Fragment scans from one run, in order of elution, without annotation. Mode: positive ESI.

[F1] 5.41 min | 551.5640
m/z = 313.1674, 295.1568, 279.1919, 263.1297, 281.1407, 293.2073, 296.1574, 275.1960, 331.1790, 299.1460, 314.1711, 280.1983, 193.1178, 301.1755, 294.2110, 143.0834, 96.1094, 107.0837, 225.1843, 251.1272, 282.1422, 176.2059, 276.2025, 332.1960, 105.0659, 142.0783, 127.0504, 264.1391, 281.2059, 292.9939, 179.0355, 300.1541, 339.1652, 133.1012, 288.2752, 292.9360
Relative = 1000, 926, 637, 622, 622, 371, 353, 226, 192, 183, 165, 135, 134, 132, 125, 121, 110, 107, 104, 104, 98, 97, 97, 95, 94, 94, 92, 89, 88, 88, 86, 82, 80, 79, 79, 79

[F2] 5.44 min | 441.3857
m/z = 381.2032, 382.2042, 355.1624, 383.2069, 401.1499, 321.1779, 159.0886, 357.2244, 249.2436, 295.1644, 149.0886, 185.1306, 327.1837, 167.0361, 221.1177, 259.1734, 269.1176, 332.1986, 121.0624, 211.0764, 275.1508, 298.1393, 301.2188, 211.9736, 358.1953, 149.1761, 207.1430, 363.1458, 405.2373, 295.7938, 303.2009, 305.1895, 330.9667, 363.2154, 423.1604, 190.1321
Relative = 1000, 340, 156, 145, 133, 113, 112, 103, 99, 90, 87, 87, 87, 83, 78, 76, 76, 76, 74, 74, 73, 73, 71, 69, 69, 67, 67, 67, 67, 66, 66, 66, 66, 66, 66, 64

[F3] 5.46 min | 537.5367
m/z = 279.1915, 280.1920, 287.1494, 199.0918, 238.1199, 281.1946, 425.0247, 466.2510, 201.0871, 247.1588, 466.7797, 355.1546, 257.1144, 149.1274, 271.1484, 339.1933, 377.2534, 263.1220, 274.1647, 279.2347, 235.1303, 331.1765, 460.2401, 169.1050, 477.3501, 182.9682, 218.1010, 276.1253, 310.1946, 194.1036, 326.1586, 535.4024, 433.2275, 60.0887, 171.1163, 259.1413
Relative = 1000, 258, 202, 131, 131, 126, 120, 97, 94, 92, 92, 90, 89, 87, 85, 85, 85, 83, 83, 83, 81, 81, 81, 80, 80, 78, 78, 78, 78, 76, 76, 76, 74, 73, 71, 71

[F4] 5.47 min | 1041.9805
m/z = 355.1565, 373.1659, 235.0625, 379.1831, 371.1613, 253.0725, 391.1786, 356.1589, 374.1771, 551.2640, 689.3693, 337.1423, 671.3626, 275.0927, 195.0316, 373.2309, 705.3671, 713.3990, 690.3753, 339.1600, 355.2094, 500.2471, 217.0532, 431.1676, 351.1198, 213.0406, 512.2303, 391.2480, 714.4199, 361.1761, 377.1548, 442.1595, 563.2758, 591.3017, 179.0343, 233.0813
Relative = 1000, 674, 231, 187, 182, 171, 156, 148, 143, 126, 121, 118, 116, 113, 97, 82, 81, 78, 77, 74, 63, 63, 62, 62, 60, 58, 58, 57, 57, 56, 55, 54, 54, 53, 52, 52

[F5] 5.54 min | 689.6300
m/z = 357.2021, 191.0658, 358.2056, 373.1638, 379.1852, 339.1925, 355.1554, 192.0724, 193.0789, 213.0393, 231.1000, 361.1680, 359.2078, 515.2578, 356.1609, 271.1256, 374.1718, 312.1599, 687.2858, 219.0965, 189.0249, 201.0479, 229.2117, 179.1099, 293.8901, 256.1673, 357.1375, 183.9193, 171.0718, 239.0733, 378.1926, 380.1831, 196.0098, 295.1536, 199.0721, 301.1644
Relative = 1000, 415, 263, 146, 105, 99, 95, 70, 64, 64, 61, 60, 60, 57, 55, 54, 54, 53, 50, 50, 47, 46, 45, 44, 44, 42, 42, 40, 40, 40, 40, 40, 39, 39, 38, 38

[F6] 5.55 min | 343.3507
m/z = 341.2048, 313.1704, 277.1829, 135.0749, 281.1438, 263.1239, 325.2146, 331.1845, 201.0621, 289.1440, 145.0993, 227.0269, 299.1996, 241.1207, 248.0666, 119.0846, 203.1300, 297.0927, 341.1519, 131.0797, 157.0968, 253.0779, 273.9898, 283.2047, 305.1742, 106.0677, 160.1090, 283.0856, 341.1104, 91.0530, 261.1566, 284.1379, 297.2531, 118.0014, 147.0811, 197.0029
Relative = 1000, 350, 298, 254, 236, 194, 194, 176, 153, 148, 145, 145, 145, 142, 142, 140, 137, 137, 137, 135, 135, 132, 132, 132, 132, 130, 130, 130, 130, 127, 127, 127, 127, 124, 124, 122

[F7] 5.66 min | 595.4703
m/z = 63.9955, 510.1842, 508.6793, 509.2853, 249.9943, 531.1507, 163.1089, 302.2203, 449.7701, 577.2827, 227.1015, 301.1676, 253.0966, 215.1455, 341.1427, 420.2090, 95.0820, 279.2183, 577.4644, 258.2770, 314.2690, 378.1574, 479.3553, 149.0202, 243.2447, 280.1981, 325.1721, 357.2121, 514.1647, 177.1207, 199.0242, 365.2468, 377.1056, 233.1355, 285.0808, 300.2276
Relative = 1000, 1000, 938, 906, 875, 875, 828, 813, 781, 781, 765, 765, 750, 735, 719, 719, 703, 703, 687, 672, 672, 672, 672, 656, 656, 656, 656, 656, 656, 641, 641, 641, 641, 625, 625, 625

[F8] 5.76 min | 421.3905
m/z = 351.1794, 119.0865, 339.2044, 321.1435, 181.0240, 355.1086, 356.6627, 223.0740, 419.1911, 378.1259, 300.1272, 419.2382, 120.0874, 216.1094, 293.1599, 333.1768, 419.2780, 183.0186, 211.0697, 225.9572, 229.0816, 320.1907, 323.1421, 359.1991, 204.9029, 228.0618, 247.1547, 269.1132, 288.9402, 403.1434, 257.1453, 241.0861, 215.0518, 281.1830, 307.1694, 373.1740
Relative = 1000, 531, 492, 438, 408, 408, 408, 385, 385, 377, 369, 369, 362, 362, 362, 362, 354, 346, 331, 331, 331, 323, 323, 323, 308, 308, 308, 308, 308, 308, 300, 292, 285, 285, 285, 285

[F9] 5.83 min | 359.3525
m/z = 230.1264, 189.0867, 151.0345, 231.1294, 271.1288, 191.0649, 357.2007, 135.0752, 231.0970, 161.1312, 153.0493, 273.1413, 259.1266, 341.2080, 247.1303, 342.2095, 229.0799, 152.0372, 193.0822, 272.1298, 279.1856, 233.1147, 339.1884, 325.2119, 121.0253, 145.0960, 190.0925, 357.1641, 199.1143, 254.1593, 229.1562, 192.0683, 179.0663, 301.1751, 313.1801, 283.2078
Relative = 1000, 290, 162, 158, 153, 146, 139, 126, 86, 74, 66, 63, 60, 58, 58, 51, 50, 50, 46, 45, 42, 41, 41, 41, 41, 40, 39, 39, 38, 38, 37, 36, 34, 34, 34, 31

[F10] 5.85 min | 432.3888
m/z = 371.2124, 335.2163, 193.0822, 372.2090, 273.1426, 319.1867, 396.2473, 429.2457, 185.0022, 267.0828, 274.1565, 368.8230, 430.3842, 323.9754, 136.0872, 270.8847, 307.0881, 399.2128, 430.1737, 151.0769, 228.0763, 263.1011, 281.1891, 412.3921, 100.8917, 156.0627, 159.1202, 231.1024, 376.1774, 154.9981, 173.0914, 320.2256, 365.2662, 222.0375, 245.1157, 261.2039
Relative = 1000, 976, 788, 776, 741, 741, 718, 706, 659, 647, 623, 623, 623, 600, 588, 588, 588, 588, 588, 576, 553, 541, 529, 529, 517, 517, 517, 517, 517, 506, 506, 506, 506, 494, 494, 494

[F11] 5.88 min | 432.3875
m/z = 371.2205, 233.1131, 355.1349, 137.0949, 395.0684, 346.1700, 384.1862, 273.1301, 240.0398, 369.2291, 397.3314, 262.1826, 400.2059, 207.0906, 304.8060, 430.2730, 148.0873, 365.2087, 164.0146, 226.9843, 335.1961, 264.1259, 394.6590, 263.0920, 307.1014, 398.0774, 242.0077, 348.8556, 376.0316, 395.1401, 140.1420, 391.7033, 222.1240, 229.0780, 146.0953, 279.0683
Relative = 1000, 473, 341, 314, 310, 302, 287, 260, 256, 256, 256, 240, 240, 233, 233, 233, 229, 229, 225, 221, 221, 217, 217, 213, 213, 213, 209, 209, 205, 201, 198, 198, 194, 194, 190, 190

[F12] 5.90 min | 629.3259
m/z = 593.1111, 394.0909, 222.0182, 410.0817, 359.2104, 119.0842, 395.0914, 396.0788, 336.2275, 594.1127, 411.0863, 139.1190, 191.1422, 595.1098, 143.0876, 390.2589, 523.0599, 377.0429, 169.1016, 173.1021, 124.0201, 551.1232, 324.1585, 332.2550, 319.2405, 223.0484, 280.0462, 352.0887, 358.1107, 619.2881, 607.1322, 293.2005, 400.6777, 415.3397, 219.0944, 363.1933
Relative = 1000, 858, 380, 333, 269, 244, 244, 242, 183, 175, 164, 153, 153, 153, 147, 144, 144, 142, 139, 139, 136, 136, 133, 133, 131, 128, 128, 128, 128, 128, 125, 122, 122, 122, 119, 119

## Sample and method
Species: Cyanobacteria
Mass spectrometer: maXis
Preparation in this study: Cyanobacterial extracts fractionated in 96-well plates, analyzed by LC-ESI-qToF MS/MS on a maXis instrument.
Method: LC-ESI-qToF MS/MS, maXis
Title: Cyanobacteria
MassIVE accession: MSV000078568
